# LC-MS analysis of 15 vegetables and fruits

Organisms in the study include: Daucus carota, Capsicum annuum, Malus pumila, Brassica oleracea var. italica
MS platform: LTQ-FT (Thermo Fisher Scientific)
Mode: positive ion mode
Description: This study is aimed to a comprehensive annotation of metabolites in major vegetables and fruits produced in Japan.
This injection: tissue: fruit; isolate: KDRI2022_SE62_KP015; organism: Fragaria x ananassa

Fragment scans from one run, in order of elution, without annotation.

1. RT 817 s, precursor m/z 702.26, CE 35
531.08/100|541.26/42|526.05/23|684.22/17|491.66/14|572.08/12|379.05/12|569.39/11|372.36/10|336.19/7|540.00/7|558.51/5|340.78/3|556.83/3

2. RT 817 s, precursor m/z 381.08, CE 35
219.02/100|219.98/93|200.95/89|202.00/63|363.99/20|308.84/11|346.18/11|234.02/10|150.98/6|253.19/3|324.24/3|235.13/2

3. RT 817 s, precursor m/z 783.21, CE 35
620.89/100|765.13/70|532.06/55|362.90/30|462.37/23|458.36/23|643.24/21|693.65/11|602.95/11

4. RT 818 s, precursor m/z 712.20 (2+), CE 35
540.54/100|541.14/96|550.04/66|592.02/57|693.92/43|604.02/35|370.06/33|739.04/31|651.98/29|369.39/13|675.99/7|576.64/7|539.70/7|621.85/6|657.76/6|289.06/5|324.67/5|737.09/5

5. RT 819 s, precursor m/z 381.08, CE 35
200.97/100|219.06/87|220.02/79|202.06/49|364.24/34|256.26/15|321.17/9|308.36/7|322.32/7|268.26/6|213.80/5|238.34/5|305.20/4|328.16/3|345.93/3|284.13/3|138.04/3|183.09/2

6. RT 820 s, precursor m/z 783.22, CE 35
610.57/100|606.66/59|621.26/34|739.14/26|747.39/24|651.55/23|664.96/14|548.89/8

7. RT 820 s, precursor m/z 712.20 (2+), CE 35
541.08/100|540.46/61|550.01/57|693.92/54|591.95/47|738.99/26|370.07/26|651.91/24|604.05/24|622.05/15|369.44/11|541.81/7|289.06/6|657.86/6|736.98/5|737.94/5|621.44/5|577.10/5

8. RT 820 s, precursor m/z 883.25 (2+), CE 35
661.11/100|750.30/47|865.22/31|540.93/30|885.02/29|721.55/23|586.98/22|570.35/21|511.18/21|714.74/16|442.83/14|510.43/12|366.27/9|749.10/7|719.87/5|687.21/5

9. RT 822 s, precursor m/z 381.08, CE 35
218.97/100|200.94/96|363.10/21|160.23/6|334.66/4|308.15/4|164.14/3

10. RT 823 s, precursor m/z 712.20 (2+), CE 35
541.10/100|694.00/45|549.95/45|540.43/33|370.05/25|591.97/23|738.69/14|651.93/13|739.30/9|603.92/8|737.10/7|621.75/7|657.93/6|531.99/5|541.76/5|663.83/4|325.02/4|576.81/3

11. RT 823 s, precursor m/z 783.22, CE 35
534.32/100|295.84/79|660.30/77|661.05/38|765.29/33|530.58/32|524.41/31|459.77/29|475.34/23|349.31/18|736.30/15

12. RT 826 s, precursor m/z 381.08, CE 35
218.92/100|200.93/97|363.32/5|231.03/4|249.20/3|370.33/2

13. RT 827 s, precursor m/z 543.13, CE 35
381.08/100|363.09/24|370.69/4|371.78/4

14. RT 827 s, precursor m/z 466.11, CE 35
319.02/100|448.09/74|301.11/56|337.06/13|391.11/4|373.14/3|234.03/3|430.21/2

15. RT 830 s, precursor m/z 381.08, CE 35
200.93/100|218.99/79|290.58/6|321.29/3

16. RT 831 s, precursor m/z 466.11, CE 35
319.06/100|448.09/72|301.06/56|337.01/10|391.16/5|234.08/3|373.19/2|430.19/2

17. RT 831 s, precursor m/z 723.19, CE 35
560.37/100|579.01/54|704.16/42|561.21/40|626.69/37|644.72/35|441.07/34|360.27/27|358.03/26|543.21/26|625.26/25|411.12/21|562.11/20|722.81/14|513.43/14|486.60/12|359.27/11|559.37/11

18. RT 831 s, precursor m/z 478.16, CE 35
135.95/100|315.90/56|297.94/56|324.96/31|288.94/17|258.97/10|342.88/9|306.88/8|460.46/5|163.00/5|315.19/5|296.68/4|144.81/3|223.24/3|424.33/3|442.28/2

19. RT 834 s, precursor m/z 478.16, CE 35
135.88/100|315.70/63|297.98/56|324.90/41|288.99/16|342.79/10|460.09/9|162.82/6|144.84/5|306.72/4|258.84/4|270.87/3|276.77/2

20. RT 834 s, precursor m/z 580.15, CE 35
237.98/100|220.95/5|202.06/4

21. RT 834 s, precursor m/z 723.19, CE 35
560.36/100|558.39/88|358.42/67|559.26/64|662.95/63|601.58/60|440.67/58|660.34/48|624.44/48|359.49/48|485.29/46|625.11/42|600.91/42|561.08/39|633.14/38|704.98/29|578.70/28|644.42/27

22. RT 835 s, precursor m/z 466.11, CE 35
319.05/100|448.17/70|301.02/52|337.09/11|391.13/6|234.05/2

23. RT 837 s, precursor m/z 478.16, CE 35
135.92/100|297.92/80|315.63/70|324.92/39|288.91/22|459.96/12|162.92/11|342.78/9|144.91/7|258.98/7|247.13/3|307.15/3|288.29/3|276.68/3

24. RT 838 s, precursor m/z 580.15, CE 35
237.96/100|220.91/5|201.98/4

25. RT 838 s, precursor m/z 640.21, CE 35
324.89/100|342.80/41|478.02/26|288.94/22|486.67/10|298.05/9|271.16/7|258.90/7|504.56/4|306.74/4|459.89/4|253.02/2

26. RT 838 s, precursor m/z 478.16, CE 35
135.89/100|316.94/82|443.25/81|298.98/71|136.89/70|325.88/57|297.99/56|461.24/53|346.14/50|315.69/48|325.02/30|460.42/28|289.00/21|249.00/19|289.93/19|259.15/12|343.97/11|343.08/11

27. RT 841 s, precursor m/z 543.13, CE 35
381.11/100

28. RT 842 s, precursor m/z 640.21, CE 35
324.86/100|342.75/42|478.08/24|289.02/18|486.72/13|306.86/6|271.14/6|258.59/4|504.55/3|298.17/3|276.70/3|222.97/3|459.76/2|252.93/2|288.32/2

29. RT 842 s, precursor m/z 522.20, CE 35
324.79/100|298.47/93|505.30/80|343.11/51|371.25/48|341.99/45|296.37/43|477.87/42|390.31/37|399.06/32|270.31/32|453.37/17|332.12/16|504.21/13

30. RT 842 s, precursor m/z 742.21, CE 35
238.07/100|322.97/30|323.99/19|724.22/19|580.00/16|254.97/16|591.21/11|454.90/9|264.97/8|455.80/7|324.95/7|723.11/5|590.47/5|255.88/5|266.03/5|211.02/4|221.05/4|236.80/4

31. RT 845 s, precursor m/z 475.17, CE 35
456.88/100|324.97/60|294.99/49|456.22/11|342.99/6|342.22/5|162.90/4|312.80/4|258.99/3|288.82/3

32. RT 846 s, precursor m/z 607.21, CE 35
445.15/100|589.36/86|395.04/77|426.21/56|255.99/49|456.17/44|460.47/43|282.87/34|564.70/34|590.46/31|369.83/31|434.22/31|544.21/29|258.19/27|459.72/24|323.10/23|571.37/23|572.21/23

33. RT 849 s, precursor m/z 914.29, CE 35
913.81/100|914.55/34

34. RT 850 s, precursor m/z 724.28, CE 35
322.81/100|254.99/53|474.99/49|325.05/46|323.91/43|456.90/35|285.01/34|705.18/30|455.64/29|573.23/28|264.82/27|572.19/21|256.02/18|606.80/18|595.30/17|396.84/15|287.00/14|454.74/13

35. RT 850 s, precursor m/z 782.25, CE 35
308.19/100|764.27/21|613.30/17|653.20/15|632.59/14|650.14/13|456.58/11|660.13/10|618.99/10|421.12/9|762.77/8|544.50/7|383.40/7|478.22/6|571.05/6|322.61/6|701.19/5|614.43/5

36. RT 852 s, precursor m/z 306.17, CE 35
289.35/100|287.89/98|242.05/57|259.53/48|291.46/47|228.05/46|190.98/41|278.03/40|288.50/36|264.04/32|269.96/30|262.29/30|226.21/27|283.97/25|230.37/20|239.46/19|172.13/19|244.09/18

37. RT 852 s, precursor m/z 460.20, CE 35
297.86/100|324.86/76|442.37/68|280.11/50|342.99/43|345.15/42|288.92/37|355.51/30|279.50/28|132.44/27|361.51/26|259.02/22|295.13/19|396.50/18|424.31/15|443.35/14|412.14/14|162.78/13

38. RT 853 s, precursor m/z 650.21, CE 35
632.14/100|641.40/95|478.59/94|440.84/77|614.25/75|503.15/73|482.71/52|470.03/52|613.15/48|640.51/45|449.01/43|559.52/39|488.13/32|615.04/30|326.21/30|351.12/27|477.07/27|495.85/25

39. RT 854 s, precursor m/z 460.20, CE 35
324.83/100|297.96/54|279.94/48|306.83/21|442.33/18|345.39/17|297.27/16|210.94/14|162.91/14|259.08/12|289.06/11|443.30/9|389.73/9|284.04/9|288.38/8|241.40/7|258.41/6|441.68/6

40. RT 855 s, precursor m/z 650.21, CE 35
614.35/100|632.56/97|613.17/66|350.96/56|631.34/49|457.60/43|307.84/40|306.95/32|562.03/32|469.57/28|505.31/28|478.68/28|464.27/26|561.00/26|615.10/23|641.89/23|474.19/22|578.82/20

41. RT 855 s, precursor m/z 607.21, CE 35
436.02/100|456.60/73|475.02/62|474.31/54|589.16/46|445.15/38|588.40/31|295.01/30|324.92/29|427.26/25|284.74/20|264.01/20|322.35/20|457.23/16|343.01/16|431.06/16|576.58/16|563.60/15

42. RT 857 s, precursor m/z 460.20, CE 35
297.83/100|280.07/56|442.36/29|324.73/17|342.80/17|288.96/17|415.93/16|258.87/16|395.65/16|424.75/15|306.97/13|297.22/10|443.29/6|163.13/6|234.29/6|270.91/5|270.28/5|430.13/5

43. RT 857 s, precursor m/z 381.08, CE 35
218.96/100|201.00/65|362.99/28|292.98/18|249.06/9|252.18/7|273.03/6|320.82/5|263.55/5|371.97/4|351.28/4|297.22/4|317.33/4|327.20/4|283.38/3|345.11/3|307.00/3|321.44/3

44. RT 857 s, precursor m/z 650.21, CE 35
478.47/100|308.20/73|614.19/73|612.95/38|632.03/31|578.96/31|482.51/25|614.85/16|428.43/15|388.32/15|362.98/15|272.68/14|350.98/13|485.21/12|447.00/11|306.58/10|440.53/10|467.39/9

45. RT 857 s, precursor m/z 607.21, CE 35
474.87/100|588.90/73|456.71/63|435.90/26|324.99/23|561.07/16|295.02/15|264.90/15|595.12/12|528.81/11|445.09/9|447.21/8|228.77/8|409.19/7|354.21/7|416.81/7|567.00/6|427.07/6

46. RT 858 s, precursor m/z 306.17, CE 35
288.16/100|289.19/38|275.94/33|260.19/22|216.07/22|177.05/21|246.13/19|244.17/18|262.06/16|192.31/14|264.20/13|278.23/13|270.10/13|258.33/11|145.24/11|222.96/10|239.95/9|175.26/8

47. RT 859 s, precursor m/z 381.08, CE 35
200.97/100|219.03/81|363.10/77|248.96/45|344.94/13|129.97/13|320.97/13|218.11/11|335.41/10|293.26/8|313.11/7|291.05/7|187.13/6|187.90/6|263.11/6|361.94/6|171.98/6|333.12/6

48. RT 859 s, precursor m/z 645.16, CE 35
627.26/100|513.23/99|455.10/51|585.29/42|626.54/31|465.03/29|337.41/24|323.18/17|474.07/16|569.04/10|276.92/9|497.41/9|402.19/8|407.46/8|516.30/8|303.01/6|322.32/6|392.97/6

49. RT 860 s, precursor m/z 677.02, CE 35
515.19/100|611.73/99|529.17/99|602.58/90|526.35/66|381.00/65|659.27/61|453.22/52|613.10/50|658.31/50|640.35/43|506.36/41|335.15/38|504.98/37|468.34/36|367.15/35|667.27/35|527.08/35

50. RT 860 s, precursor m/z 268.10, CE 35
135.91/100

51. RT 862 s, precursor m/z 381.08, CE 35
200.98/100|218.96/98|363.12/38|249.06/31|321.25/13|292.54/11|246.97/10|344.18/6|336.69/5|362.19/5|253.20/4|251.77/3|260.81/3|345.09/3|339.19/2|278.97/2|306.73/2|308.27/2

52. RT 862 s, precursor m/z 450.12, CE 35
432.09/100|188.96/11|303.09/8|320.97/6|285.01/5

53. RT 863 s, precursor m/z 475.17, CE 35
457.20/100|445.26/84|271.12/67|301.21/60|458.25/36|342.23/34|442.12/30|293.94/25|402.00/24|342.96/24|259.30/23|325.02/22|440.73/21|322.39/20|328.27/20|204.39/20|460.55/19|385.17/19

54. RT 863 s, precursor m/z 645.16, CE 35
513.26/100|627.27/85|585.18/49|626.64/26|323.10/21|455.11/17|636.15/12|303.09/11|464.47/10|613.00/9|599.97/9|629.02/8|454.41/8|586.08/8|276.74/7|633.16/7|465.17/7|473.65/6

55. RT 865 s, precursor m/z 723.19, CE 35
591.21/100|322.85/99|391.78/71|423.14/57|713.60/56|644.73/55|662.88/40|551.79/39|265.08/37|304.49/35|624.98/33|300.99/32|255.01/31|454.69/30|326.00/30|211.03/29|494.12/25|470.19/22

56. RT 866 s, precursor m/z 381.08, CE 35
218.91/100|200.99/87|204.09/80|219.97/77|202.02/70|364.10/68|235.05/28|186.01/23|178.99/22|249.15/18|249.98/15|292.03/15|321.05/15|346.15/15|354.35/15|162.04/14|307.13/12|267.16/11

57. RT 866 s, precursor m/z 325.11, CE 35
268.14/100|269.22/22|289.00/8|212.04/3|307.00/3|271.01/2

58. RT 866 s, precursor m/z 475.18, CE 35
445.16/100|456.92/69|325.00/65|346.13/54|304.37/49|380.29/41|440.16/39|231.27/33|271.16/31|294.74/30|254.25/29|269.26/28|256.97/24|306.68/22|388.26/22|329.05/21|300.31/20|309.33/19

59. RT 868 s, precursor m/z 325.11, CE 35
268.15/100|269.12/24|288.84/8|212.01/3|306.87/3|271.10/2

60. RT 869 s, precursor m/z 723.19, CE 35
704.36/100|302.35/59|336.15/58|477.44/57|348.30/55|551.23/45|542.87/44|547.16/43|678.89/41|423.20/40|614.56/37|323.11/37|675.03/35|625.05/35|308.15/34|255.10/33|381.12/33|663.26/33
